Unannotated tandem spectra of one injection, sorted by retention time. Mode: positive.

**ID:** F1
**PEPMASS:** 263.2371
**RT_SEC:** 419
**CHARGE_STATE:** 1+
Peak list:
55.055/11.6
57.071/15.3
67.055/77.9
69.071/22.8
71.086/10.3
79.055/14.5
81.070/100.0
83.086/20.9
85.065/4.4
91.055/11.1
93.070/23.4
95.086/93.6
97.065/8.9
97.102/12.3
99.081/6.5
105.070/8.7
107.086/15.9
109.102/58.9
111.081/6.3
119.086/12.4
121.101/24.3
123.117/27.6
133.101/19.8
135.117/11.9
137.133/10.2
147.117/14.8
149.133/12.3
151.148/8.8
161.133/14.9
163.148/9.5
165.164/8.9
175.148/9.3
189.164/4.5
245.227/17.2
263.237/20.3
//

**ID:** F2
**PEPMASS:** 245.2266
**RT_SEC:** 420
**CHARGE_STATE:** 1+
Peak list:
55.055/8.1
57.071/13.1
67.055/33.2
69.071/22.9
71.086/7.2
79.055/22.3
81.071/54.8
83.086/12.0
91.055/26.2
93.070/41.1
95.086/68.3
97.102/6.6
105.070/26.3
107.086/38.2
109.102/25.7
117.960/6.4
118.968/6.5
119.086/39.6
121.102/60.9
123.117/17.8
133.101/73.9
135.117/27.8
137.133/8.8
147.117/55.2
149.133/28.5
151.148/7.4
161.133/76.7
163.148/40.4
175.148/47.7
177.164/7.7
189.164/19.1
203.180/9.6
212.879/6.9
235.895/7.8
240.875/5.9
245.227/100.0
//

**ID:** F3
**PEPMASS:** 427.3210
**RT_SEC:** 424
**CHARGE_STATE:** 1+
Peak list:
69.070/10.5
81.070/100.0
83.086/10.4
93.070/33.7
95.086/42.1
105.070/19.1
107.086/49.3
109.101/31.4
119.086/19.0
121.101/87.7
123.117/15.1
133.101/39.7
135.117/28.0
137.096/12.7
145.101/13.4
147.117/23.0
149.132/28.2
159.117/26.0
161.132/39.4
163.148/34.6
173.133/16.6
175.148/42.1
177.164/11.6
187.148/17.6
189.128/11.7
189.163/19.8
201.164/20.4
207.138/27.3
219.138/9.4
219.173/12.8
233.154/11.9
269.226/18.2
297.220/12.6
315.232/22.1
324.326/10.7
381.317/11.9
//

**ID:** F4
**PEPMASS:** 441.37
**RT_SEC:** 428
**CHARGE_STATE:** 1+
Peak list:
55.055/13.2
69.071/35.3
81.070/36.8
83.086/27.3
93.070/22.3
95.086/76.9
97.102/14.5
105.070/18.0
107.086/62.8
109.101/100.0
119.086/39.5
121.101/59.4
123.117/36.9
125.096/7.2
133.101/40.8
135.117/47.4
137.132/19.7
145.101/16.7
147.117/32.9
149.132/39.3
153.091/25.5
159.117/24.6
161.132/33.6
163.148/31.2
173.133/16.8
175.148/29.4
177.164/18.9
187.148/20.7
189.164/37.3
191.180/16.1
201.164/28.6
203.180/45.9
204.183/13.4
205.158/13.3
215.180/19.8
217.195/17.4
//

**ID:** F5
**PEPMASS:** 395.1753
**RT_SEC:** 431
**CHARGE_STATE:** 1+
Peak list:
57.071/5.3
89.060/4.3
98.097/100.0
182.154/17.3
311.117/51.7
//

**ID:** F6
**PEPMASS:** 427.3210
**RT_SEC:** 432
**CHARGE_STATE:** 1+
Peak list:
55.055/6.3
57.071/14.6
67.055/8.7
69.070/69.0
71.086/6.1
81.070/17.4
83.086/22.6
93.070/10.0
95.086/19.8
107.086/16.0
109.102/16.6
119.086/6.8
121.101/9.0
123.116/7.4
133.101/8.9
135.117/16.4
145.101/6.4
147.117/7.0
161.132/6.5
175.111/6.1
243.173/11.1
273.221/19.6
324.326/16.8
381.315/100.0
382.318/18.5
427.321/48.3
//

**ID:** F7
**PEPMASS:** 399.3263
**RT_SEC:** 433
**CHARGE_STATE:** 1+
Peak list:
57.071/15.5
63.984/32.0
69.071/17.0
81.070/100.0
83.086/18.4
93.070/24.5
95.086/55.0
105.070/25.2
107.086/58.4
109.102/82.9
119.086/31.8
121.101/42.9
123.117/17.8
133.101/67.9
135.117/43.8
145.101/24.9
147.117/37.7
149.096/14.1
149.132/41.2
159.117/41.9
161.132/46.7
163.148/30.1
173.132/27.8
175.148/46.8
187.148/17.2
189.163/19.3
191.143/29.7
193.159/18.2
199.148/14.3
201.163/22.6
213.164/21.2
269.226/80.0
287.237/38.5
296.295/31.2
311.294/23.0
381.315/14.1
//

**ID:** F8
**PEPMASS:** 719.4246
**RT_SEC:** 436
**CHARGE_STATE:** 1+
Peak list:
63.930/2.6
94.027/1.5
163.047/1.7
301.179/0.9
344.221/0.8
370.199/8.9
441.236/18.4
442.240/2.0
663.363/0.7
719.424/100.0
//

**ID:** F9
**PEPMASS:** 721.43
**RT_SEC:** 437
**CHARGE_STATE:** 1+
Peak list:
94.027/5.6
163.048/3.6
301.180/2.0
370.198/12.9
371.201/14.6
372.206/3.7
441.236/25.5
442.239/38.0
443.242/8.8
721.420/100.0
//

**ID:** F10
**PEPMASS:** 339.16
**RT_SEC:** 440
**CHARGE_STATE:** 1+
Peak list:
132.996/13.9
142.980/7.4
144.996/12.7
147.011/5.9
155.016/12.9
156.996/11.3
159.011/19.1
167.016/15.7
169.032/21.2
171.011/21.8
172.991/26.9
173.027/17.4
174.990/9.2
176.985/58.3
181.032/8.5
183.011/5.7
183.047/12.8
184.992/11.6
185.027/16.2
187.006/37.7
187.043/5.9
188.986/6.7
189.006/20.3
190.009/9.7
191.001/100.0
193.032/6.8
195.047/8.3
197.063/5.7
199.005/6.9
201.022/19.4
203.001/12.0
205.017/25.0
213.022/10.8
217.017/6.7
227.037/16.4
241.053/10.1
//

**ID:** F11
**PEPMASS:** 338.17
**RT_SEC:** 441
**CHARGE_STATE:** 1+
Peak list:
131.000/18.4
140.985/9.0
143.000/14.9
153.021/14.9
155.000/12.8
157.016/23.7
159.011/6.9
165.021/13.3
167.037/20.4
169.016/23.5
170.995/33.3
171.031/16.8
172.990/11.4
174.990/63.5
176.985/15.3
179.036/6.8
181.052/9.6
182.995/11.1
183.032/16.4
185.011/41.4
186.990/7.3
187.006/12.0
189.006/100.0
190.009/11.2
191.001/29.3
193.052/7.9
197.011/9.5
199.026/20.2
201.005/11.1
203.021/20.3
205.015/7.4
209.011/7.8
211.026/9.9
225.042/18.3
229.037/6.7
239.057/8.5
//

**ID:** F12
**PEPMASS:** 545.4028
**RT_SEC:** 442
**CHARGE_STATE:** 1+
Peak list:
57.071/1.1
71.086/0.9
145.029/2.8
177.055/11.7
178.059/0.8
194.058/0.7
349.183/1.7
545.403/100.0
//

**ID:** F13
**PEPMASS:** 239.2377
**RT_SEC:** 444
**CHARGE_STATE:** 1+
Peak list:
55.055/15.4
57.071/100.0
67.055/35.7
69.071/21.2
71.086/61.1
81.071/38.9
83.086/25.3
85.102/26.5
89.060/6.1
95.086/63.5
97.102/11.4
109.102/21.1
123.117/4.7
//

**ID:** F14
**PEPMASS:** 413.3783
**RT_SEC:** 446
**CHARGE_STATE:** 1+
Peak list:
55.055/20.7
57.071/43.4
67.055/21.0
69.071/51.1
71.086/45.2
81.070/65.3
83.086/32.0
85.102/30.0
93.070/26.8
95.086/79.3
97.102/28.0
105.070/39.7
107.086/38.2
109.102/43.4
111.117/23.9
119.086/21.7
121.101/38.6
123.117/25.8
131.085/21.7
133.101/44.0
135.117/31.2
145.101/36.4
147.117/41.6
149.133/25.0
159.117/100.0
161.133/37.9
163.148/16.5
173.133/43.6
175.148/16.6
187.148/23.4
199.148/16.2
201.164/21.9
213.164/33.8
255.211/25.4
395.368/41.4
413.377/19.7
//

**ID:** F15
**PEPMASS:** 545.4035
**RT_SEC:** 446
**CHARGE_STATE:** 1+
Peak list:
57.071/1.0
71.086/0.8
145.029/2.8
177.055/12.1
349.185/0.9
545.403/100.0
//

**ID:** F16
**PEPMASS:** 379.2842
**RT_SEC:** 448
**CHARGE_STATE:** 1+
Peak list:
55.055/17.0
57.071/11.3
65.024/6.2
67.055/87.0
69.070/27.2
71.086/4.7
79.055/18.2
81.070/100.0
83.086/18.0
91.055/9.1
93.070/23.1
95.086/89.6
97.065/7.1
97.102/8.4
105.070/11.1
107.086/16.9
109.101/46.6
117.054/7.1
119.085/7.6
121.101/16.4
123.117/19.3
133.101/13.0
135.117/8.9
137.132/8.1
147.117/8.5
149.132/5.9
161.132/7.3
175.148/4.5
//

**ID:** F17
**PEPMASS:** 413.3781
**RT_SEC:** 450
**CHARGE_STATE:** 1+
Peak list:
55.055/26.1
57.071/52.4
67.055/23.4
69.070/66.5
71.086/48.7
81.070/78.7
83.086/51.1
85.102/32.6
93.070/31.7
95.086/88.5
97.102/35.3
105.070/28.7
107.086/50.4
109.101/97.7
111.117/23.4
119.086/26.7
121.101/46.6
123.117/41.8
131.086/26.4
133.101/54.8
135.117/47.9
145.101/60.1
147.117/68.7
149.132/28.6
159.117/100.0
161.132/53.2
166.985/25.5
173.133/37.5
187.148/66.3
199.148/26.1
201.164/32.0
213.164/34.1
231.016/28.8
245.032/35.2
259.048/24.6
395.368/47.4
//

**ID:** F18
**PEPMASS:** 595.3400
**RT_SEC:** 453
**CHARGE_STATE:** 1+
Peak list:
63.971/5.1
116.972/25.6
463.174/4.9
477.251/4.6
479.209/31.9
480.213/4.5
490.262/5.8
495.241/100.0
496.245/13.7
497.260/30.3
498.266/5.2
513.250/4.2
515.268/8.7
571.328/9.0
572.328/4.1
//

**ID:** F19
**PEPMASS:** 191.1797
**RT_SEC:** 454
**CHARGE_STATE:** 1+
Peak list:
55.055/12.2
57.071/5.4
67.055/4.3
69.071/21.6
79.055/6.4
81.071/23.8
83.086/21.1
93.070/27.4
95.086/70.9
97.102/13.0
107.086/54.4
109.102/51.0
119.086/4.8
121.102/100.0
122.105/4.7
123.117/8.3
135.081/4.2
135.117/85.8
136.121/4.3
149.082/4.1
149.133/25.2
163.148/6.3
191.180/88.8
//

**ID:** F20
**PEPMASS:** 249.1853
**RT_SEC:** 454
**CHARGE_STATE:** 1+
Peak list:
81.071/10.7
95.086/30.6
105.071/5.6
107.086/7.1
109.102/22.5
119.086/9.1
121.102/5.6
123.117/7.2
133.102/12.7
147.117/29.5
161.133/14.3
203.180/100.0
204.183/8.7
249.185/8.6
//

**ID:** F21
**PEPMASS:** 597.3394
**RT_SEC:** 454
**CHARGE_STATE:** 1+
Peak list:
89.060/6.9
116.972/14.8
118.967/22.0
480.212/15.2
481.205/27.6
482.204/4.4
495.237/7.7
496.243/48.9
497.236/100.0
498.252/20.7
499.257/31.0
500.255/5.2
515.249/5.0
516.265/5.2
517.261/11.7
//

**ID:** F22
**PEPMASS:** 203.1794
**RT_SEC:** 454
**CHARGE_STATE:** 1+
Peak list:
55.055/8.2
67.055/6.3
69.070/6.1
79.055/4.9
81.070/27.7
91.055/4.5
93.070/11.6
95.086/49.5
97.102/5.5
102.092/6.9
105.070/24.3
107.086/31.9
109.101/38.1
111.968/7.4
112.967/3.7
119.086/34.6
121.101/17.7
123.117/8.8
133.101/40.9
135.117/5.2
145.101/4.8
147.117/72.1
148.120/5.7
161.082/4.9
161.132/28.5
174.140/4.3
175.148/10.0
203.179/100.0
//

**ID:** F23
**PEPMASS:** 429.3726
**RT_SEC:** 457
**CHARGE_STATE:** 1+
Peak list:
55.055/7.5
57.071/12.5
64.005/7.9
69.070/40.8
71.086/9.4
81.070/15.2
83.050/7.7
83.086/22.8
93.070/6.2
95.086/17.8
97.065/100.0
97.102/7.1
98.068/10.5
105.070/6.5
107.086/11.0
109.065/98.8
109.101/13.4
110.068/8.4
111.117/4.8
119.086/5.7
121.101/13.0
123.081/8.9
123.117/8.5
133.101/7.6
135.117/10.0
145.101/5.4
147.117/6.9
149.132/6.0
159.117/5.6
161.133/6.0
167.071/5.4
175.148/7.0
177.127/5.7
201.164/5.5
311.294/36.8
312.299/5.2
//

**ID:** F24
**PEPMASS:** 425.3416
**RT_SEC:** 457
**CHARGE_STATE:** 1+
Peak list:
63.905/7.4
67.055/6.0
69.070/9.7
81.070/17.2
83.086/7.5
93.070/16.9
95.050/62.3
95.086/36.8
105.070/6.8
107.086/18.3
109.065/14.2
109.101/29.2
111.081/43.5
119.086/13.9
121.101/18.9
123.117/12.0
133.101/10.1
135.117/13.8
137.096/100.0
137.132/6.8
145.101/5.9
147.117/11.4
149.132/10.1
159.117/6.3
161.133/9.9
163.148/7.8
173.132/4.9
175.148/6.5
179.143/8.6
187.148/6.4
189.164/6.2
191.179/6.4
201.164/5.8
203.180/5.7
215.179/4.7
425.335/8.6
//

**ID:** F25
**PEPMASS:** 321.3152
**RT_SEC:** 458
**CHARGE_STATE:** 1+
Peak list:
55.055/40.6
57.071/43.3
67.055/38.9
69.070/100.0
71.050/7.1
71.086/29.8
79.055/10.6
81.070/68.1
83.086/84.9
85.065/6.7
85.102/15.6
93.070/20.6
95.086/81.6
97.065/8.0
97.101/74.2
99.081/5.4
107.086/22.1
109.101/51.8
111.080/5.2
111.117/28.7
121.101/33.2
123.117/22.0
125.133/4.7
135.117/29.9
137.132/10.0
149.132/16.7
163.148/9.9
177.164/5.3
191.179/4.5
303.304/10.2
321.315/10.9
//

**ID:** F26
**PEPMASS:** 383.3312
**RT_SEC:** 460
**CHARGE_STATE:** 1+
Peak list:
55.055/13.6
57.071/13.1
67.055/17.9
69.071/17.5
71.086/10.0
81.070/49.2
83.086/18.2
93.070/28.5
95.086/100.0
97.101/25.0
105.070/16.9
107.086/45.4
109.101/87.0
119.086/28.8
121.101/60.9
123.117/40.9
133.101/23.7
135.117/47.7
137.133/11.1
145.101/12.2
147.117/34.0
149.132/57.7
159.117/26.0
161.132/34.1
163.148/24.4
173.133/16.7
175.148/19.9
189.164/11.8
191.179/31.5
203.180/15.6
205.195/18.8
213.164/11.2
215.179/11.1
269.226/12.1
365.321/12.3
383.330/34.2
//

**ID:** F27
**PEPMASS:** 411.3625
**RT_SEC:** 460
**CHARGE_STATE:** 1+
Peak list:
55.055/11.0
67.055/21.8
69.070/28.6
81.070/57.6
83.086/21.1
93.070/19.9
95.086/100.0
97.065/20.3
97.101/11.8
107.086/38.7
109.101/71.2
111.117/10.6
119.085/23.3
121.101/35.7
123.117/29.3
133.101/18.7
135.117/34.6
137.132/29.6
145.101/10.2
147.117/20.9
149.132/37.5
159.117/14.6
161.132/24.5
163.148/75.7
173.132/10.3
175.148/14.4
177.164/20.6
185.133/9.7
189.164/19.5
191.180/13.3
201.163/18.1
203.179/10.9
217.195/12.1
221.190/26.4
310.310/14.7
411.362/12.2
//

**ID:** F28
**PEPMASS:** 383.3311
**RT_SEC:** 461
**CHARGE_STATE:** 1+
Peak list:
55.055/10.5
67.055/13.0
69.070/19.1
81.070/44.9
83.086/16.8
93.070/29.5
95.086/100.0
97.102/21.9
105.070/17.1
107.086/50.0
109.101/96.7
110.105/9.1
119.086/22.1
121.101/64.6
123.117/42.4
133.101/22.2
135.117/58.0
137.132/14.0
145.101/10.9
147.117/30.4
149.132/67.0
150.136/11.1
159.117/24.1
161.132/28.8
163.148/28.5
173.132/16.6
175.148/13.9
177.164/11.6
189.164/9.9
191.179/31.2
203.179/13.6
205.195/25.5
213.164/9.0
269.226/11.6
365.320/10.7
383.331/22.0
//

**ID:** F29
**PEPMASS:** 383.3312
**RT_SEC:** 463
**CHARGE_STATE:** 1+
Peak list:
55.055/11.9
57.071/18.8
67.055/22.2
69.071/29.3
81.070/56.8
83.086/21.7
93.070/32.2
95.086/99.4
97.101/27.1
105.070/17.0
107.086/58.2
109.102/100.0
119.086/25.4
121.101/68.8
123.117/38.4
131.086/11.1
133.101/23.8
135.117/57.2
137.133/10.8
145.101/13.3
147.117/36.7
149.133/64.8
159.117/27.2
161.133/34.5
163.148/30.0
173.133/16.5
175.148/15.8
187.148/11.6
189.164/11.5
191.180/29.0
203.180/12.0
205.195/24.8
213.164/10.7
269.227/13.5
365.320/12.4
383.330/28.3
//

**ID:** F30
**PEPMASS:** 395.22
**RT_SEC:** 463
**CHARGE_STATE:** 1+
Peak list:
57.071/5.6
69.071/6.5
81.070/4.5
95.086/4.4
98.097/100.0
116.972/20.8
116.985/8.9
131.000/11.4
140.000/4.3
143.000/4.9
145.016/11.6
157.016/6.2
158.995/20.4
167.037/7.4
170.995/9.1
173.011/30.9
174.990/34.2
177.006/18.4
181.052/10.0
182.154/15.2
185.011/10.7
187.026/8.3
189.006/39.1
191.021/5.2
195.067/5.7
199.026/10.6
203.021/11.7
209.083/5.8
213.042/5.5
311.117/48.7
312.120/4.7
//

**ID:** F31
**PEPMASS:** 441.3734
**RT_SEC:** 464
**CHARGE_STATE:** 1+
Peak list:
55.055/11.1
67.055/13.4
69.071/30.0
81.070/38.4
83.086/15.9
93.070/23.5
95.086/73.1
97.102/11.8
105.070/17.8
107.086/48.2
109.101/100.0
119.086/35.9
121.101/56.2
123.117/26.9
127.112/11.0
133.101/46.0
135.117/47.8
137.133/16.0
145.101/19.6
147.117/40.7
149.133/39.4
159.117/23.2
161.132/33.8
163.148/23.7
173.132/17.2
175.148/20.7
177.164/14.7
187.148/18.4
189.164/24.6
191.179/10.2
201.164/18.3
203.179/27.0
205.159/11.2
215.179/11.9
217.195/16.1
441.370/11.7
//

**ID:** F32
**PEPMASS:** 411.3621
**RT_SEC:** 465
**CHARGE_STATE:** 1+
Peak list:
57.071/7.8
67.055/4.5
69.070/10.2
71.086/9.0
79.055/4.2
81.070/81.7
83.086/7.3
85.102/7.0
93.070/7.4
95.086/21.6
97.101/6.9
105.070/3.7
107.049/14.0
107.086/12.2
109.101/15.1
111.117/5.0
119.086/4.0
121.101/8.7
123.117/8.4
133.101/5.2
135.117/10.2
137.132/4.5
145.101/5.4
147.117/4.9
149.132/7.4
157.101/12.6
159.117/4.9
161.132/3.8
163.148/10.0
177.164/5.0
393.351/6.2
411.362/100.0
//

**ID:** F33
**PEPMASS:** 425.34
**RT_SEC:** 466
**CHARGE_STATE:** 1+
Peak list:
81.070/57.5
85.065/51.9
93.070/31.7
95.086/62.0
105.070/18.8
107.086/46.6
109.102/51.7
111.081/13.2
119.086/30.2
121.101/100.0
123.117/21.6
133.101/63.1
135.117/43.0
137.096/15.9
145.101/28.0
147.117/36.9
149.133/27.2
159.117/39.6
161.132/39.0
163.148/22.4
173.133/30.3
175.148/49.0
177.164/18.1
187.148/34.1
189.164/24.2
193.159/28.7
199.148/17.6
201.164/44.9
203.179/16.3
205.159/20.5
213.164/14.4
215.180/21.0
219.174/17.0
295.242/57.3
313.252/15.9
425.340/14.6
//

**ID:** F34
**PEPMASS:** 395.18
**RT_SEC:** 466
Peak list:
63.970/4.2
98.097/100.0
116.972/10.3
116.985/5.8
131.000/6.0
145.016/7.6
158.995/13.2
167.037/4.1
170.995/5.7
173.011/20.8
174.990/21.5
177.006/11.6
181.052/5.3
182.154/15.0
185.011/6.8
187.026/5.0
189.005/24.8
191.022/4.0
195.067/4.2
199.026/5.9
203.021/6.4
311.117/47.9
//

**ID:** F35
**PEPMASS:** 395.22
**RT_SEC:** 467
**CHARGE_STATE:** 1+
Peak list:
98.097/100.0
116.972/4.8
158.995/5.8
173.011/9.3
174.990/10.1
177.006/6.1
182.154/16.6
189.006/12.2
311.117/52.8
//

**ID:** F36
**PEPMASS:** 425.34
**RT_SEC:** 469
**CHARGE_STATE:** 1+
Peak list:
63.981/49.2
69.070/26.5
81.070/63.4
85.065/17.0
93.070/35.6
95.086/100.0
96.089/17.2
105.070/20.7
107.086/52.6
109.102/88.4
110.105/28.9
119.086/40.6
121.101/92.2
122.104/23.2
123.117/53.0
124.121/17.3
133.101/57.1
135.117/47.5
137.096/15.5
137.132/22.7
145.101/27.3
147.117/45.2
149.133/37.4
159.117/45.1
161.132/48.6
163.148/21.4
173.133/25.4
175.148/30.6
177.164/21.5
187.148/32.3
189.164/17.2
193.159/16.1
201.164/30.6
202.167/16.0
203.179/17.9
295.242/26.1
//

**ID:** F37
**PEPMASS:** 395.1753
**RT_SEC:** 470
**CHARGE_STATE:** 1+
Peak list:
98.097/100.0
182.154/16.3
311.117/53.3
//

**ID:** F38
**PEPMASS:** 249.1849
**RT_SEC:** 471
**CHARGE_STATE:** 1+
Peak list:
81.070/8.9
95.086/22.1
105.070/4.9
107.086/4.6
109.101/15.1
119.086/9.0
123.117/7.4
133.101/11.8
147.117/30.3
161.132/15.1
203.179/100.0
204.183/9.1
249.185/9.1
//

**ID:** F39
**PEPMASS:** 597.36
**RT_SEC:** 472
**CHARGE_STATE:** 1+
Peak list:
64.013/7.5
89.060/7.6
116.972/14.8
465.191/4.5
481.224/20.2
497.256/100.0
498.259/12.4
499.275/31.2
500.279/5.2
517.285/8.7
573.343/15.8
574.344/7.3
//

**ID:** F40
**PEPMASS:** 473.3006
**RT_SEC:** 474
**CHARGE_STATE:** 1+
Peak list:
221.019/100.0
473.298/18.4
//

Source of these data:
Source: Euphorbiaceae
MS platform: Q-Exactive Plus
Preparation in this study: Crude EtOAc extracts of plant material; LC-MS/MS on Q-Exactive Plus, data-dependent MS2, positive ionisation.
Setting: New Caledonia
Method: Q-Exactive Plus, ddMS2, positive mode
Material: plant crude extract
Extract: ethyl acetate
Dataset: New Caledonian Euphorbiaceae part2
Accession: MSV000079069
